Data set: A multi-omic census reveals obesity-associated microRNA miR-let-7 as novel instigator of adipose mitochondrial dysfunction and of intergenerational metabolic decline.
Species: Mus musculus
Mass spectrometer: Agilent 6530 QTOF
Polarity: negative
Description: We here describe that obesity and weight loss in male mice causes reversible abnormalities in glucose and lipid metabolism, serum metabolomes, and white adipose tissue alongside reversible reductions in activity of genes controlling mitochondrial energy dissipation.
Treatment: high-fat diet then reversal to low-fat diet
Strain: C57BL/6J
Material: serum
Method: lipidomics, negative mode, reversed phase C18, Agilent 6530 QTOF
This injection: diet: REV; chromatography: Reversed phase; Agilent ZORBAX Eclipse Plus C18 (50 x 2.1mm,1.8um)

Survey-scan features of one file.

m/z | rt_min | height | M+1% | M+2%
209.005 | 1.42 | 1.3e3 | - | -
203.031 | 1.42 | 1.2e3 | - | -
674.396 | 1.42 | 1.2e3 | - | -
202.035 | 1.42 | 1.2e3 | - | -
225.002 | 1.43 | 2.1e3 | - | -
470.296 | 1.43 | 1.6e3 | - | -
560.299 | 1.44 | 2.3e3 | 41 | -
415.307 | 1.44 | 1.6e3 | - | -
291.008 | 1.46 | 2.1e3 | - | -
425.271 | 1.46 | 2.1e3 | - | -
233.028 | 1.46 | 1.7e3 | - | -
253.033 | 1.46 | 1.4e3 | - | -
454.265 | 1.48 | 2.6e3 | - | -
276.992 | 1.48 | 2.4e3 | - | -
536.264 | 1.49 | 2.2e3 | 47 | -
227.201 | 1.49 | 1.7e3 | - | -
253.030 | 1.50 | 1.3e3 | - | -
475.283 | 1.50 | 1.1e3 | - | -
538.345 | 1.50 | 1.1e3 | - | -
456.995 | 1.50 | 1.7e3 | - | -
422.137 | 1.50 | 1.5e3 | - | -
397.227 | 1.51 | 1.5e3 | - | -
629.365 | 1.52 | 2.7e3 | - | -
401.135 | 1.52 | 1.7e3 | - | -
306.029 | 1.52 | 1.6e3 | - | -
557.336 | 1.52 | 1.2e3 | - | -
389.193 | 1.53 | 3.4e3 | 26 | -
511.363 | 1.54 | 2.8e3 | 42 | -
227.197 | 1.54 | 2.1e3 | - | -
371.225 | 1.54 | 1.1e3 | - | -
389.288 | 1.55 | 2.4e3 | - | -
471.197 | 1.55 | 1.6e3 | - | -
629.189 | 1.55 | 1.1e3 | - | -
221.017 | 1.55 | 2.1e3 | - | -
359.001 | 1.55 | 1.2e3 | - | -
377.090 | 1.55 | 1.1e3 | - | -
376.103 | 1.56 | 1.7e3 | - | -
455.282 | 1.56 | 1.7e3 | - | -
219.005 | 1.57 | 1.4e3 | - | -
223.138 | 1.57 | 1.3e3 | - | -
